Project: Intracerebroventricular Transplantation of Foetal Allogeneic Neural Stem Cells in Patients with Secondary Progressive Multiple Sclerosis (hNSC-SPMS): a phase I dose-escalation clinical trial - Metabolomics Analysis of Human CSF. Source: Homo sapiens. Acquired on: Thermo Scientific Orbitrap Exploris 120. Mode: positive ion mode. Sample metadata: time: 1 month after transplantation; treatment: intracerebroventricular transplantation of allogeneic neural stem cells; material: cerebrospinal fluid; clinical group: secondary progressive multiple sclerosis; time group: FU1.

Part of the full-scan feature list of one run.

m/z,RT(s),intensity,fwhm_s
88.112,227,1.4e5,3
411.094,227,1.4e5,3
916.527,227,1.1e5,2
291.193,227,1.0e5,2
105.043,227,9.7e4,3
367.246,227,8.4e4,3
490.869,227,8.1e4,1
80.948,227,7.5e4,2
319.224,227,7.4e4,3
878.692,227,7.0e4,1
284.910,227,6.9e4,1
768.554,227,6.4e4,2
792.247,227,6.1e4,4
832.584,227,8.0e5,2
850.555,227,6.4e5,2
540.890,227,6.3e5,2
608.877,227,6.0e5,2
848.539,227,5.2e5,2
472.902,227,5.1e5,2
834.600,227,3.8e5,2
693.118,227,3.5e5,3
874.555,227,2.9e5,2
808.077,227,2.1e5,2
790.573,227,2.1e5,2
744.852,227,1.9e5,2
676.865,227,1.9e5,2
422.882,227,1.3e5,1
84.081,227,1.2e5,1
760.823,227,1.0e5,1
821.589,227,8.6e4,2
568.894,227,7.8e4,1
771.575,227,7.4e4,3
397.333,227,5.9e4,2
812.839,227,5.9e4,1
365.193,227,5.4e4,3
797.162,227,6.2e5,2
521.119,227,5.8e5,3
649.125,227,3.8e5,1
768.591,227,3.1e5,5
688.162,227,2.7e5,2
816.589,227,2.6e5,2
689.162,227,1.9e5,1
794.061,227,1.6e5,3
413.885,227,1.5e5,1
833.651,227,1.4e5,2
813.685,227,1.4e5,2
731.607,227,1.3e5,2
766.574,227,1.3e5,1
297.243,227,1.3e5,1
289.177,227,1.3e5,1
756.552,227,1.2e5,1
645.187,227,1.2e5,1
835.667,227,1.2e5,2
753.589,227,1.2e5,2
773.589,227,1.2e5,1
785.653,227,1.2e5,1
742.575,227,1.2e5,1
242.926,227,1.1e5,2
703.215,227,1.1e5,2
836.615,227,1.1e5,1
734.570,227,1.0e5,1
249.915,227,9.1e4,1
763.596,227,8.9e4,2
764.557,227,8.2e4,2
105.954,227,6.3e5,2
165.113,227,1.2e5,2
209.946,228,8.3e5,1
168.919,228,4.3e5,2
131.034,228,4.2e5,2
230.140,228,3.3e5,1
302.916,228,8.6e5,2
169.977,228,7.9e5,1
119.029,228,7.4e5,3
73.532,228,7.3e5,2
413.267,228,6.9e5,2
424.767,228,6.2e5,3
203.022,228,5.6e5,4
419.258,228,5.5e5,1
332.911,228,5.4e5,1
433.819,228,4.9e5,1
95.044,228,4.9e5,2
94.546,228,4.8e5,1
307.900,228,4.6e5,1
464.723,228,4.5e5,2
479.216,228,4.4e5,1
122.964,228,4.4e5,4
420.266,228,4.3e5,2
303.904,228,4.0e5,1
318.792,228,3.7e5,2
290.887,228,3.7e5,1
505.749,228,3.6e5,1
125.536,228,3.5e5,3
400.748,228,3.3e5,2
92.504,228,3.1e5,2
431.766,228,3.0e5,2
296.966,228,3.0e5,1
67.996,228,3.0e5,2
197.001,228,2.6e5,2
163.491,228,2.4e5,2
428.269,228,9.0e5,3
